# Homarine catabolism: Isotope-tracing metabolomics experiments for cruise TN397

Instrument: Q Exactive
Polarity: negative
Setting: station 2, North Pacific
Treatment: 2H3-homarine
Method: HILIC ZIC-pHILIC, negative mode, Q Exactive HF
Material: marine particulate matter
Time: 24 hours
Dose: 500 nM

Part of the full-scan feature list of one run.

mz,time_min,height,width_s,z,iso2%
177.078,4.09,2.5e5,8,-,-
186.078,4.09,2.4e5,5,-,-
189.078,4.09,2.0e5,8,-,-
144.056,4.09,2.0e5,4,-,-
161.083,4.09,1.9e5,14,-,-
123.067,4.09,1.8e5,7,-,-
133.040,4.09,1.5e5,7,-,-
110.043,4.09,1.5e5,6,-,-
173.046,4.09,1.4e5,15,-,-
160.062,4.09,1.3e5,40,-,-
158.046,4.09,1.1e5,13,-,-
185.083,4.09,1.0e5,47,-,-
94.004,4.09,6.4e4,10,-,-
112.051,4.09,6.2e4,5,-,-
146.965,4.12,1.8e5,18,-,-
123.019,4.12,6.4e4,13,-,-
209.949,4.14,3.2e5,10,-,-
129.018,4.14,1.9e5,59,-,-
61.027,4.14,1.2e5,31,-,-
226.964,4.14,7.3e4,15,-,-
73.028,4.15,4.4e5,80,-,-
62.984,4.17,3.6e5,15,-,-
256.236,4.17,1.8e5,245,-,-
227.202,4.17,7.4e4,9,-,-
101.035,4.17,6.5e4,5,-,-
61.961,4.18,4.0e5,9,-,-
62.013,4.18,1.4e5,7,-,-
273.077,4.18,1.1e5,14,-,-
119.035,4.18,5.6e4,10,-,-
114.935,4.20,3.9e5,35,-,-
62.012,4.20,3.3e5,10,-,-
62.991,4.20,1.3e5,15,-,-
110.024,4.20,6.7e4,11,-,-
200.094,4.21,1.1e5,76,-,-
235.121,4.21,1.0e5,39,-,-
187.073,4.21,6.4e4,21,-,-
124.983,4.21,6.1e4,5,-,-
124.011,4.21,5.0e4,5,-,-
205.159,4.23,1.8e5,60,-,-
121.059,4.24,5.9e4,15,-,-
174.067,4.26,6.7e4,14,-,-
91.039,4.27,5.9e4,13,-,-
222.970,4.30,5.1e4,17,-,-
88.039,4.32,5.6e4,12,-,-
210.078,4.32,4.5e4,6,-,-
235.953,4.35,5.3e4,24,-,-
157.012,4.35,5.3e4,8,-,-
134.071,4.36,2.4e5,17,-,-
61.027,4.36,1.1e5,12,-,-
115.029,4.36,8.1e4,29,-,-
216.089,4.36,7.5e4,9,-,-
125.071,4.36,6.6e4,7,-,-
164.046,4.36,6.4e4,7,-,-
201.078,4.36,6.2e4,15,-,-
110.071,4.36,4.8e4,6,-,-
178.062,4.36,4.3e4,7,-,-
198.078,4.38,1.5e5,8,-,-
79.029,4.38,1.1e5,37,-,-
164.082,4.38,9.1e4,31,-,-
149.082,4.38,6.6e4,7,-,-
96.044,4.38,4.9e4,22,-,-
143.035,4.38,3.8e4,6,-,-
119.035,4.39,6.3e4,8,-,-
228.070,4.39,6.2e4,12,-,-
111.008,4.39,5.9e4,11,-,-
129.055,4.39,5.7e4,10,-,-
93.020,4.41,9.0e4,16,-,-
213.089,4.41,8.7e4,5,-,-
85.040,4.41,7.5e4,13,-,-
78.918,4.41,6.7e4,26,-,-
150.030,4.41,5.7e4,6,-,-
339.905,4.42,6.5e4,16,-,-
239.140,4.42,6.2e4,53,-,-
68.024,4.44,8.8e4,10,-,-
199.170,4.46,5.6e4,16,-,-
93.033,4.47,3.0e5,163,-,-
221.154,4.47,6.7e4,28,-,-
61.027,4.49,1.2e5,28,-,-
110.024,4.49,5.9e4,9,-,-
122.035,4.50,3.7e5,11,-,-
137.035,4.50,1.2e5,15,-,-
158.072,4.50,9.4e4,29,-,-
211.074,4.50,6.7e4,21,-,-
228.089,4.50,6.4e4,4,-,-
121.059,4.50,6.0e4,6,-,-
142.040,4.50,6.0e4,17,-,-
174.067,4.50,5.8e4,9,-,-
115.003,4.50,4.1e4,7,-,-
214.080,4.53,1.2e5,27,-,-
73.016,4.53,1.1e5,60,-,-
196.062,4.53,9.2e4,15,-,-
183.067,4.53,8.2e4,6,-,-
210.078,4.53,7.7e4,19,-,-
203.093,4.53,6.0e4,19,-,-
124.014,4.55,4.9e4,6,-,-
210.059,4.56,1.8e5,25,-,-
171.138,4.56,7.3e4,46,-,-
154.087,4.58,1.3e5,70,-,-
93.045,4.58,7.9e4,34,-,-
204.089,4.58,7.0e4,5,-,-
